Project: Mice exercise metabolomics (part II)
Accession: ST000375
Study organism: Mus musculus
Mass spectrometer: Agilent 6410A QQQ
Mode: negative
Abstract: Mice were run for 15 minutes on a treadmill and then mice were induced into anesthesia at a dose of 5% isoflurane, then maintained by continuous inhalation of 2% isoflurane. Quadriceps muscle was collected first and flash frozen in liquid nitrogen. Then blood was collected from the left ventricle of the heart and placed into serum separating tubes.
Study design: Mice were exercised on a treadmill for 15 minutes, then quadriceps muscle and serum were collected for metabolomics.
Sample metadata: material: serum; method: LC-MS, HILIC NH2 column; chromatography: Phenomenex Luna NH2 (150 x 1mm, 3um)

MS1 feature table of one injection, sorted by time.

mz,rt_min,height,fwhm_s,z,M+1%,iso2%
334.153,27.72,6.7e2,5,-,-,-
284.273,27.72,6.6e2,23,-,-,-
197.811,27.74,1.5e3,12,-,-,-
257.825,27.74,1.3e3,16,-,-,-
263.059,27.74,9.1e2,8,-,-,-
280.987,27.74,9.0e2,23,-,-,-
192.076,27.74,8.0e2,4,-,-,-
644.967,27.74,7.3e2,11,-,-,-
160.848,27.74,7.3e2,15,-,-,-
195.038,27.74,6.9e2,14,-,-,-
297.828,27.75,1.4e3,6,-,-,-
230.991,27.75,7.1e2,11,-,-,-
134.899,27.77,1.6e3,7,-,-,-
227.207,27.77,1.3e3,14,-,-,-
311.915,27.77,1.1e3,12,-,-,-
515.280,27.77,7.0e2,52,-,-,-
260.925,27.79,8.1e2,7,-,-,-
394.979,27.79,7.5e2,15,-,-,-
356.996,27.79,6.8e2,9,-,-,-
199.173,27.80,1.3e3,12,-,-,-
174.062,27.80,1.0e3,40,-,-,-
327.021,27.80,6.8e2,12,-,-,-
489.281,27.82,9.3e2,21,-,-,-
338.902,27.82,7.0e2,39,-,-,-
331.923,27.82,6.9e2,85,-,-,-
241.221,27.82,6.7e2,16,-,-,-
310.906,27.84,1.6e3,16,-,-,-
433.300,27.84,1.0e3,16,-,-,-
380.978,27.84,7.6e2,20,-,-,-
176.050,27.85,2.0e3,16,-,-,-
325.023,27.85,1.3e3,15,-,-,-
339.037,27.85,1.0e3,10,-,-,-
503.278,27.85,9.0e2,29,-,-,-
268.909,27.85,7.1e2,11,-,-,-
136.942,27.87,2.1e3,15,-,-,-
134.898,27.87,1.7e3,19,-,-,-
271.163,27.87,1.3e3,27,-,-,-
273.889,27.87,7.0e2,30,-,-,-
115.081,27.89,1.4e3,17,-,-,-
248.051,27.89,1.2e3,21,-,-,-
129.097,27.89,9.1e2,26,-,-,-
136.896,27.89,7.2e2,6,-,-,-
174.961,27.90,1.5e3,15,-,-,-
268.905,27.90,8.5e2,48,-,-,-
293.180,27.90,8.4e2,13,-,-,-
219.851,27.90,8.2e2,39,-,-,-
261.062,27.92,2.0e3,15,-,-,-
173.962,27.92,1.4e3,46,-,-,-
256.244,27.92,9.2e2,5,-,-,-
211.939,27.92,8.8e2,14,-,-,-
313.911,27.92,7.8e2,15,-,-,-
162.843,27.92,7.6e2,11,-,-,-
266.157,27.92,7.0e2,26,-,-,-
339.040,27.94,9.7e2,8,-,-,-
335.906,27.94,7.1e2,12,-,-,-
314.909,27.95,1.2e3,6,-,-,-
257.822,27.95,1.0e3,11,-,-,-
212.938,27.95,8.4e2,6,-,-,-
208.075,27.97,1.9e3,43,-,-,-
257.928,27.97,1.3e3,22,-,-,-
155.951,27.97,8.0e2,20,-,-,-
417.077,27.99,9.7e2,28,-,-,-
297.828,27.99,9.4e2,12,-,-,-
345.091,27.99,8.2e2,18,-,-,-
293.182,27.99,6.7e2,14,-,-,-
332.921,28.00,1.1e3,44,-,-,-
501.268,28.00,7.7e2,14,-,-,-
337.904,28.02,1.1e3,20,-,-,-
489.286,28.02,7.7e2,16,-,-,-
327.025,28.02,7.4e2,18,-,-,-
334.154,28.02,7.3e2,73,-,-,-
470.257,28.02,7.0e2,58,1,44,-
272.886,28.04,2.1e3,6,-,-,-
235.184,28.04,1.4e3,9,-,-,-
199.176,28.04,1.3e3,26,-,-,-
880.020,28.04,7.6e2,28,-,-,-
156.949,28.04,7.4e2,11,-,-,-
157.127,28.05,2.2e3,28,-,-,-
193.059,28.05,1.7e3,32,-,-,-
310.903,28.05,1.2e3,6,-,-,-
198.960,28.05,7.3e2,23,-,-,-
155.951,28.07,9.2e2,31,-,-,-
259.925,28.07,8.2e2,27,-,-,-
195.042,28.07,7.4e2,15,-,-,-
234.009,28.07,7.3e2,38,-,-,-
143.112,28.09,1.5e3,23,-,-,-
339.037,28.09,1.0e3,12,-,-,-
313.914,28.09,7.8e2,24,-,-,-
174.066,28.10,7.6e2,13,-,-,-
121.039,28.10,6.7e2,11,-,-,-
171.142,28.12,1.6e3,28,-,-,-
310.910,28.12,1.4e3,9,-,-,-
289.916,28.12,9.5e2,18,-,-,-
136.940,28.14,2.1e3,74,-,-,-
350.866,28.14,7.8e2,20,-,-,-
195.816,28.15,1.7e3,35,-,-,-
256.241,28.15,1.1e3,28,-,-,-
199.814,28.17,8.8e2,11,-,-,-
330.927,28.19,1.7e3,7,-,-,-
235.190,28.19,1.5e3,12,-,-,-
325.027,28.19,1.4e3,18,-,-,-
330.979,28.19,1.1e3,9,-,-,-
263.064,28.19,9.0e2,7,-,-,-
176.904,28.19,8.6e2,14,-,-,-
211.942,28.19,8.2e2,8,-,-,-
275.117,28.19,7.0e2,7,-,-,-
339.042,28.20,1.2e3,13,-,-,-
380.980,28.20,7.9e2,49,-,-,-
293.186,28.20,7.3e2,8,-,-,-
285.104,28.22,2.2e3,39,-,-,-
345.095,28.22,7.4e2,31,-,-,-
274.060,28.22,7.4e2,19,-,-,-
287.916,28.25,1.8e3,78,-,-,-
230.993,28.25,8.7e2,34,-,-,-
221.847,28.25,6.7e2,23,-,-,-
489.276,28.27,7.5e2,10,-,-,-
212.935,28.27,7.1e2,15,-,-,-
185.160,28.27,6.8e2,5,-,-,-
439.116,28.27,6.6e2,58,-,-,-
255.825,28.29,9.7e2,27,-,-,-
290.910,28.29,8.1e2,8,-,-,-
276.940,28.29,7.0e2,10,-,-,-
494.974,28.30,8.2e2,18,-,-,-
635.358,28.30,6.8e2,28,-,-,-
275.111,28.30,6.6e2,15,-,-,-
330.926,28.32,1.8e3,4,-,-,-
162.844,28.32,6.8e2,9,-,-,-
327.019,28.32,6.8e2,6,-,-,-
134.900,28.34,1.8e3,21,-,-,-
314.911,28.34,1.5e3,81,-,-,-
339.039,28.34,1.1e3,23,-,-,-
121.034,28.34,9.1e2,58,-,-,-
250.987,28.34,7.8e2,25,-,-,-
644.961,28.34,7.7e2,290,-,-,-
293.179,28.34,7.0e2,11,-,-,-
280.987,28.35,1.1e3,9,-,-,-
474.848,28.35,8.0e2,35,-,-,-
221.844,28.35,7.4e2,8,-,-,-
156.948,28.35,6.8e2,10,-,-,-
274.882,28.37,8.2e2,18,-,-,-
199.175,28.39,1.2e3,10,-,-,-
337.904,28.39,1.0e3,41,-,-,-
274.888,28.39,8.7e2,24,-,-,-
501.268,28.39,7.5e2,36,-,-,-
174.960,28.40,1.6e3,51,-,-,-
195.816,28.40,1.6e3,9,-,-,-
199.809,28.40,9.6e2,18,-,-,-
276.934,28.40,8.6e2,20,-,-,-
136.897,28.40,7.6e2,11,-,-,-
364.892,28.42,1.8e3,83,-,-,-
193.060,28.42,1.4e3,4,-,-,-
289.912,28.42,8.8e2,24,-,-,-
259.925,28.42,8.4e2,18,-,-,-
211.935,28.42,8.1e2,10,-,-,-
503.276,28.42,8.0e2,38,-,-,-
257.931,28.44,9.7e2,10,-,-,-
241.222,28.44,9.6e2,18,-,-,-
274.056,28.44,9.4e2,14,-,-,-
221.848,28.44,7.3e2,6,-,-,-
297.828,28.45,8.7e2,35,-,-,-
332.916,28.45,8.0e2,11,-,-,-
271.163,28.47,1.1e3,30,-,-,-
160.846,28.47,9.5e2,45,-,-,-
260.920,28.47,6.8e2,7,-,-,-
310.907,28.49,1.2e3,8,-,-,-
192.071,28.49,7.7e2,7,-,-,-
474.842,28.50,7.8e2,7,-,-,-
325.023,28.52,1.5e3,15,-,-,-
235.185,28.54,1.5e3,55,-,-,-
193.057,28.54,1.5e3,7,-,-,-
208.074,28.54,1.4e3,5,-,-,-
350.863,28.54,7.5e2,34,-,-,-
332.922,28.55,9.9e2,7,-,-,-
212.938,28.57,8.6e2,7,-,-,-
430.978,28.57,7.2e2,33,-,-,-
292.896,28.59,1.9e3,81,-,-,-
136.896,28.59,8.0e2,28,-,-,-
174.062,28.59,7.0e2,9,-,-,-
209.074,28.60,9.3e2,8,-,-,-
176.052,28.62,2.2e3,12,-,-,-
248.048,28.62,1.2e3,12,-,-,-
177.048,28.62,1.1e3,8,-,-,-
155.954,28.62,7.6e2,22,-,-,-
198.961,28.62,7.1e2,12,-,-,-
241.225,28.62,7.1e2,13,-,-,-
272.887,28.64,2.3e3,40,-,-,-
241.220,28.64,1.0e3,72,-,-,-
487.291,28.64,9.8e2,8,-,-,-
59.017,28.65,1.1e3,72,-,-,-
195.039,28.65,7.7e2,17,-,-,-
337.900,28.65,7.3e2,6,-,-,-
345.091,28.65,7.2e2,19,-,-,-
195.815,28.67,1.7e3,36,-,-,-
257.931,28.67,9.3e2,9,-,-,-
313.912,28.67,9.0e2,61,-,-,-
268.156,28.67,7.8e2,9,-,-,-
335.906,28.69,9.9e2,31,-,-,-
130.996,28.69,8.6e2,28,-,-,-
329.094,28.69,7.0e2,18,-,-,-
227.205,28.70,1.6e3,55,-,-,-
